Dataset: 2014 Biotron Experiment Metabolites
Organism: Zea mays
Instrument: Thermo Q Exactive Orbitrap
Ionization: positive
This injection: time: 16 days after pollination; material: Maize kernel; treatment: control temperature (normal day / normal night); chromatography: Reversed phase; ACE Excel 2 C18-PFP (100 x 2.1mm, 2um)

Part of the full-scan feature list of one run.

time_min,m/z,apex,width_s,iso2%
1.02,203.2232,1.4e5,5,-
1.02,729.1562,8.9e4,8,-
1.02,369.5849,8.7e4,6,-
1.02,160.0371,1.6e6,3,-
1.02,396.0342,3.4e5,10,-
1.02,150.9690,2.4e5,11,-
1.02,407.0458,1.3e5,10,-
1.02,406.0126,1.1e5,14,-
1.02,213.5488,1.1e5,7,-
1.03,141.0139,2.3e5,12,-
1.04,172.9770,3.3e5,16,-
1.04,168.0135,2.8e5,10,-
1.04,149.9613,1.8e5,9,-
1.04,159.0658,1.6e5,4,-
1.04,276.0167,9.5e4,8,-
1.05,153.9980,8.8e4,3,-
1.05,172.9925,2.6e5,11,-
1.05,115.0152,9.3e4,10,-
1.06,499.1150,9.9e4,5,-
1.06,170.0094,9.7e4,10,-
1.07,242.9980,1.5e5,5,-
1.07,127.0505,1.1e5,15,-
1.07,532.0692,9.7e4,5,-
1.08,325.0611,1.6e5,7,-
1.08,521.0619,1.4e5,4,-
1.08,368.0037,1.2e5,6,-
1.08,533.0657,1.0e5,5,-
1.09,460.2024,1.1e6,4,5
1.09,531.0643,4.3e5,5,-
1.09,118.0523,2.5e5,4,-
1.09,127.0755,2.2e5,1,-
1.09,260.0460,1.9e5,4,-
1.09,211.0196,1.8e5,5,-
1.09,114.0303,1.7e5,13,-
1.09,339.0505,1.5e5,5,-
1.10,515.0918,6.7e5,5,-
1.10,164.0742,5.8e5,14,-
1.10,177.0235,2.7e5,9,-
1.10,521.1094,1.9e5,6,-
1.10,280.0848,1.3e5,9,-
1.10,144.9978,2.7e5,10,-
1.10,353.0396,1.1e5,7,-
1.10,266.1238,1.0e5,9,-
1.10,359.0088,9.8e4,5,-
1.10,247.9852,9.1e4,8,-
1.10,404.5537,8.6e4,5,-
1.11,158.1654,4.0e5,16,-
1.11,177.0508,1.0e5,6,-
1.11,178.0313,1.0e5,8,-
1.11,163.0079,9.0e4,5,-
1.11,135.0849,1.4e5,7,-
1.11,446.9889,1.1e5,5,-
1.12,287.0525,1.6e5,3,-
1.12,118.0593,1.5e5,10,-
1.12,256.9771,1.3e5,7,-
1.12,172.9849,2.1e5,7,-
1.12,248.9887,9.4e4,7,-
1.12,248.5175,9.2e4,6,-
1.13,118.1204,3.4e5,8,-
1.13,233.9460,2.7e5,12,-
1.13,152.0558,1.6e5,8,-
1.13,236.9920,1.5e5,11,-
1.13,176.9978,1.5e5,12,-
1.13,239.9866,1.3e5,6,-
1.13,221.0135,1.4e6,6,-
1.13,322.9696,1.0e6,6,19
1.13,89.0241,9.2e5,7,-
1.13,293.0090,8.0e5,7,-
1.13,229.9746,7.5e5,14,14
1.13,321.9616,6.7e5,6,-
1.13,312.9668,5.8e5,7,-
1.13,441.0189,3.5e5,6,-
1.13,137.0239,2.7e5,13,-
1.13,135.0292,2.6e5,6,-
1.13,197.0482,2.4e5,7,-
1.13,203.0037,2.2e5,13,-
1.13,332.9733,2.1e5,6,-
1.13,107.5054,2.0e5,11,-
1.13,228.9823,1.8e5,8,-
1.13,353.0571,1.1e5,4,-
1.13,321.1156,9.8e4,13,-
1.13,246.9931,9.6e4,8,-
1.13,247.9619,9.4e4,11,-
1.14,197.0038,1.2e6,9,-
1.14,140.0052,1.1e6,7,-
1.14,324.0594,8.2e5,8,-
1.14,208.9971,4.2e5,14,-
1.14,118.0833,3.6e5,5,-
1.14,125.0238,3.3e5,81,-
1.14,291.0199,2.8e5,7,-
1.14,184.9773,2.7e5,14,-
1.14,206.9591,2.0e5,14,-
1.14,170.0426,2.0e5,8,-
1.14,316.0202,1.4e5,4,-
1.14,193.0348,1.3e5,8,-
1.14,244.0344,1.2e5,6,-
1.14,381.5330,1.2e5,8,-
1.14,426.9922,1.2e5,15,-
1.14,86.9919,9.9e4,5,-
1.15,178.9932,1.3e6,9,-
1.15,131.0000,5.9e5,7,-
1.15,277.9724,1.7e5,7,-
1.15,497.0115,1.3e5,9,-
1.15,194.9670,9.3e4,8,-
1.15,234.9539,5.6e5,13,-
1.15,204.9927,2.0e5,15,-
1.15,104.0797,9.3e4,6,-
1.16,190.9867,7.1e5,14,-
1.16,249.0095,3.7e5,5,-
1.16,141.0660,2.4e5,8,-
1.16,127.0757,1.9e5,26,-
1.16,105.0025,1.6e5,7,-
1.16,422.0358,1.4e5,19,-
1.16,242.1057,1.2e5,6,-
1.16,140.5066,9.4e4,6,-
1.16,324.0703,1.4e5,13,-
1.17,183.0052,4.0e5,8,-
1.17,218.9815,1.4e6,15,-
1.17,175.0239,3.0e5,9,-
1.17,117.0125,1.5e5,13,-
1.17,250.0162,1.2e5,7,-
1.17,442.1232,1.1e5,7,-
1.17,270.9529,1.1e5,15,-
1.18,300.5062,2.1e5,8,-
1.18,114.0081,1.7e5,13,-
1.18,126.0175,1.3e5,10,-
1.18,130.9822,3.9e5,10,-
1.18,153.9983,2.2e5,7,-
1.19,131.1182,1.5e6,8,-
1.19,210.0611,4.7e5,11,-
1.19,203.1029,4.5e5,8,-
1.19,242.0181,3.8e5,6,-
1.19,214.0026,2.6e5,15,-
1.19,174.0764,2.4e5,16,-
1.19,590.0895,2.3e5,13,-
1.19,172.0970,1.8e5,10,-
1.19,232.9775,1.5e5,12,-
1.19,232.0132,1.5e5,14,-
1.19,187.0576,9.7e4,14,-
1.20,428.0365,1.1e6,12,-
1.20,215.0166,8.3e5,9,-
1.20,450.0193,1.1e5,11,-
1.20,354.9775,9.4e4,6,-
1.20,214.9667,1.5e5,12,-
1.20,335.0186,1.2e5,8,-
1.20,305.0846,1.0e5,8,-
1.20,337.0252,9.5e4,10,-
1.20,364.9807,9.2e4,7,-
1.21,126.0666,1.3e5,13,-
1.21,189.0507,1.3e5,10,-
1.21,145.5131,1.2e5,9,-
1.21,154.5183,9.4e4,9,-
1.22,207.0799,1.8e5,12,-
1.22,214.9955,1.5e5,8,-
1.22,175.0078,1.5e6,9,-
1.22,129.0185,4.7e5,9,-
1.22,263.0236,3.1e5,7,-
1.23,95.0135,2.6e5,9,-
1.23,254.0087,1.5e5,20,-
1.23,279.0548,1.6e5,10,-
1.23,166.0264,1.1e5,10,-
1.24,113.0238,8.1e5,165,-
1.24,126.0079,2.3e5,11,-
1.24,124.0395,2.2e5,2,-
1.25,105.0041,1.6e5,8,-
1.25,159.0290,1.2e5,9,-
1.25,217.1186,9.1e4,11,-
1.25,162.0761,9.6e5,11,-
1.25,194.0660,8.9e5,9,-
1.25,349.0083,2.1e5,9,-
1.25,349.1105,1.9e5,16,-
1.25,89.1081,1.6e5,23,-
1.25,256.0814,1.5e5,17,-
1.25,114.0303,1.3e5,52,-
1.25,276.9640,9.9e4,12,-
1.26,130.0867,8.8e5,12,-
1.26,176.0921,8.5e5,8,-
1.26,149.0237,4.2e5,9,-
1.26,162.1128,1.3e5,11,-
1.26,142.0219,1.2e5,9,-
1.26,191.0486,1.1e5,5,-
1.26,238.9665,1.1e5,10,-
1.27,99.0559,6.8e5,332,-
1.27,224.0954,3.2e5,11,-
1.27,141.0130,1.6e5,5,-
1.27,128.5104,1.5e5,10,-
1.27,277.1029,1.4e5,4,-
1.27,118.0537,1.0e5,2,-
1.28,345.0761,1.4e5,4,-
1.29,85.0656,1.0e5,31,-
1.29,260.9921,3.0e5,11,-
1.29,138.0173,1.9e5,10,-
1.29,239.0143,1.8e5,11,-
1.29,103.5211,1.4e5,8,-
1.29,221.0033,1.3e5,10,-
1.29,153.0132,1.0e5,6,-
1.29,126.0918,1.0e5,17,-
1.30,196.0132,3.4e5,8,-
1.30,115.0291,1.4e5,8,-
1.30,146.5208,7.2e5,7,-
1.30,211.1052,6.7e5,7,-
1.30,227.0793,1.6e5,6,-
1.30,135.0130,1.2e5,9,-
1.30,271.9850,1.1e5,11,-
1.30,162.0181,1.1e5,6,-
1.30,148.0425,1.0e5,1,-
1.32,174.9917,1.3e5,8,-
1.34,347.0255,1.1e6,15,-
1.34,213.0159,1.4e5,15,-
1.35,381.0002,1.7e5,5,-
1.35,408.9960,1.4e5,5,-
1.39,261.0581,1.3e5,10,-
1.40,148.0427,2.5e5,6,-
1.40,257.0598,1.3e6,7,-
1.40,497.1478,7.6e5,8,4
1.40,150.0144,4.9e5,18,-
1.40,492.1935,3.8e5,6,-
1.40,265.0460,1.5e5,8,-
1.43,148.0430,1.8e5,3,-
1.44,444.0316,9.0e4,21,-
1.45,164.0300,1.9e5,6,-
1.45,160.0372,1.4e5,16,-
1.45,139.0185,9.1e4,9,-
1.45,158.9771,3.9e5,8,-
1.45,162.9917,1.6e5,7,-
1.46,141.0142,2.5e5,8,-
1.46,181.9930,1.9e5,7,-
1.46,149.0029,1.2e5,6,-
1.46,167.9718,1.2e5,7,-
1.46,173.9851,1.2e5,6,-
1.46,116.9865,9.3e4,7,-
1.46,172.9773,3.9e5,9,-
1.46,129.0551,3.3e5,2,-
1.46,177.9562,2.6e5,10,-
1.46,155.9745,1.9e5,8,-
1.46,172.0188,9.3e4,9,-
1.47,200.9724,4.3e5,61,-
1.47,91.0283,2.4e5,16,-
1.47,149.9614,2.1e5,9,-
1.47,139.5314,1.7e5,30,-
1.47,157.9932,1.3e5,46,-
1.50,104.0535,1.1e6,6,-
1.50,124.0397,7.1e5,7,-
1.50,129.0551,3.5e5,31,-
1.50,151.0582,1.4e5,6,-
1.51,172.0405,3.6e5,6,-
1.51,234.0110,9.0e4,7,-
1.52,79.5204,1.2e5,35,-
1.52,330.1397,1.1e5,15,-
1.53,102.0345,3.9e5,17,-
1.53,93.0160,1.0e5,37,-
1.54,81.5213,1.9e5,20,-
1.55,91.0282,1.9e5,7,-
1.55,127.0755,1.5e5,3,-
1.56,255.0978,9.9e4,9,-
1.58,177.9800,1.4e5,73,-
1.58,265.1118,1.3e5,26,-
1.59,127.0756,1.5e5,117,-
1.59,129.0527,1.0e5,10,-
1.61,206.0662,1.7e5,9,-
1.62,136.0622,1.5e6,9,-
1.62,196.5473,9.0e4,13,-
1.63,263.0874,9.9e4,12,-
1.65,174.0392,1.4e5,5,-
1.65,152.0572,1.4e5,6,-
1.65,205.0645,1.0e5,8,-
1.66,335.0955,7.4e5,8,-
1.66,162.0763,4.1e5,9,-
1.66,150.0777,2.1e5,8,-
1.66,251.0700,1.7e5,9,-
1.66,351.0697,1.1e5,8,-
1.66,141.0548,9.5e4,142,-
1.67,173.5231,3.5e5,12,-
1.68,179.0489,1.8e5,10,-
1.68,184.0582,1.4e5,7,-
1.68,310.0960,3.3e5,10,-
1.68,346.0381,2.7e5,10,-
1.68,352.0556,1.2e5,11,-
1.68,336.0989,9.3e4,8,-
1.70,330.0735,1.2e6,9,-
1.70,307.0837,1.6e5,10,-
1.70,182.5283,5.5e5,9,-
1.71,100.0335,1.6e5,31,-
1.72,146.0929,3.9e5,6,-
1.72,143.0705,1.1e5,191,-
1.72,347.0550,1.1e5,9,-
1.72,111.0398,8.9e4,45,-
1.74,162.0077,4.7e5,41,-
1.75,244.0930,1.0e5,7,-
1.75,112.0511,1.4e5,41,-
1.77,123.0559,4.4e5,7,-
1.79,223.0312,6.7e5,13,-
1.79,211.5234,3.2e5,13,-
1.79,222.0116,1.3e5,11,-
1.80,370.0529,5.3e5,13,-
1.81,214.0257,9.8e5,9,-
1.82,202.5177,1.8e5,8,-
1.82,81.5213,1.3e5,3,-
1.82,214.5280,1.2e5,8,-
1.82,234.5392,8.9e4,12,-
1.83,120.0241,2.1e5,65,-
1.85,172.9526,1.4e5,37,-
1.87,122.0198,5.9e5,70,-
1.87,91.0282,2.0e5,21,-
1.87,200.9475,1.6e5,37,-
1.87,256.9085,1.1e5,31,-
1.88,81.5212,1.6e5,2,-
1.88,152.9474,1.3e5,36,-
1.88,195.9686,1.0e5,37,-
1.88,88.5256,1.1e5,46,-
1.89,170.9581,9.4e4,33,-
1.90,81.5212,1.6e5,4,-
1.91,156.0425,3.2e5,34,-
1.91,90.9773,2.1e5,37,-
1.93,153.0637,1.2e5,7,-
1.93,134.5343,1.2e5,5,-
1.94,152.0321,3.0e5,7,-
1.95,118.1231,1.4e5,26,-
1.97,173.9884,1.5e5,12,-
1.97,221.0955,1.2e5,6,-
1.97,228.0841,9.3e4,6,-
1.98,169.0360,3.7e5,8,-
1.98,138.0553,1.6e5,29,-
1.98,290.1344,3.9e5,6,-
1.98,140.0709,1.6e5,9,-
1.98,206.1026,1.2e5,5,-
2.00,248.9918,6.5e5,12,-
2.00,166.0264,5.9e5,8,-
2.00,143.0342,1.0e5,177,-
2.00,439.9848,9.0e4,7,-
2.00,272.0080,2.2e5,11,-
2.00,131.0818,1.5e5,10,-
2.00,124.5081,1.2e5,11,-
2.01,281.0084,9.0e4,9,-
2.01,142.0978,1.6e5,106,-
2.01,238.9672,1.5e5,9,-
2.01,267.0021,1.1e5,7,-
2.02,238.0919,8.6e5,5,-
2.02,423.0078,7.4e5,7,-
2.02,255.0092,7.2e5,9,-
2.02,111.0083,5.0e5,8,-
2.02,437.9730,4.6e5,6,-
2.02,290.9824,4.4e5,10,-
2.02,155.0200,4.0e5,9,-
2.02,219.9667,3.9e5,11,-
2.02,131.5156,3.3e5,10,-
2.02,189.0052,3.1e5,8,-
2.02,428.9789,3.1e5,7,-
2.02,615.0367,2.0e5,6,-
2.02,429.0253,1.6e5,6,-
2.02,272.9724,1.6e5,11,-
2.02,174.0876,1.1e5,9,-
2.02,300.9670,1.1e5,10,-
2.02,209.0040,1.0e5,11,-
2.02,252.0714,9.1e4,7,-
2.02,188.0922,9.0e4,8,-
2.02,276.9872,1.4e6,12,-
2.02,236.9987,1.3e6,11,-
2.02,287.9805,6.4e5,11,17
2.02,438.9814,6.3e5,6,-
2.02,136.5078,6.2e5,13,-
2.02,364.0647,5.7e5,15,-
2.02,409.0199,5.4e5,7,-
2.02,242.9827,5.2e5,11,-
2.02,292.9592,5.2e5,11,16
2.02,407.0431,5.2e5,6,-
2.02,264.9644,4.2e5,11,-
2.02,143.0104,3.5e5,10,-
2.02,262.9979,2.6e5,11,-
2.02,230.9810,2.6e5,11,-
2.02,292.9779,2.1e5,10,-
2.02,168.0658,9.9e4,9,-
2.03,212.5095,9.9e5,7,-
2.03,230.9902,5.1e5,7,-
2.03,204.0194,1.3e5,7,-
2.03,147.5094,1.3e5,12,-
2.03,124.9998,1.2e5,10,-
2.03,228.9822,1.2e5,10,-
2.03,440.9812,9.5e4,6,-
2.03,192.0869,9.1e4,7,-
2.03,334.9817,8.9e4,7,-
2.03,132.0659,2.2e5,8,-
2.04,122.5106,5.6e5,12,-
2.04,326.9950,1.5e5,7,-
2.04,131.0228,1.1e5,9,-
2.04,164.0741,8.8e4,10,-
2.05,157.0210,1.5e6,13,-
2.05,146.0149,4.5e5,14,-
2.05,157.5228,1.4e5,15,-
2.05,277.9901,1.1e5,11,-
2.05,269.0744,1.1e5,6,-
2.05,291.9510,3.3e5,11,-
2.05,134.0052,2.1e5,14,-
2.05,261.0092,1.5e5,11,-
2.05,298.9688,1.1e5,20,-
2.05,305.9675,1.0e5,9,-
2.06,159.5105,9.2e4,13,-
2.06,328.9584,9.0e4,15,-
2.12,187.4894,9.9e4,20,-
2.13,139.0505,1.3e6,7,-
